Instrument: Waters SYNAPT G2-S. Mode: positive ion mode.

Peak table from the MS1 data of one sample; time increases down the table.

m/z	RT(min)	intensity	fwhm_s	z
969.820	12.08	2.1e3	7	-
342.494	12.08	2.1e3	9	-
564.925	12.08	1.4e3	7	-
342.663	12.08	1.4e3	8	-
425.321	12.08	1.3e3	8	-
549.449	12.10	5.6e3	10	2
342.054	12.10	5.4e3	8	2
271.188	12.10	3.9e3	4	-
397.320	12.10	3.5e3	12	-
341.670	12.10	3.4e3	10	3
341.626	12.10	3.3e3	13	-
341.723	12.10	3.3e3	10	3
341.703	12.10	3.1e3	11	-
433.241	12.10	2.7e3	11	-
341.796	12.10	2.7e3	11	-
341.859	12.10	2.4e3	13	3
535.465	12.10	2.2e3	10	-
775.535	12.10	2.1e3	11	-
686.432	12.10	2.0e3	23	-
321.313	12.10	2.0e3	14	-
125.132	12.10	1.9e3	11	-
576.289	12.10	1.7e3	7	-
398.322	12.10	1.6e3	7	-
341.101	12.10	1.6e3	6	-
135.116	12.10	1.6e3	57	-
463.236	12.10	9.8e2	13	-
137.132	12.11	5.5e3	11	-
341.733	12.11	5.3e3	9	3
951.813	12.11	4.8e3	9	1
191.142	12.11	4.8e3	6	-
341.595	12.11	4.6e3	9	-
565.352	12.11	4.3e3	20	-
343.069	12.11	4.0e3	13	-
339.342	12.11	3.7e3	13	-
254.143	12.11	3.4e3	12	-
399.282	12.11	3.3e3	15	-
599.498	12.11	2.9e3	12	-
598.494	12.11	2.8e3	8	-
341.879	12.11	2.8e3	10	-
341.818	12.11	2.6e3	11	-
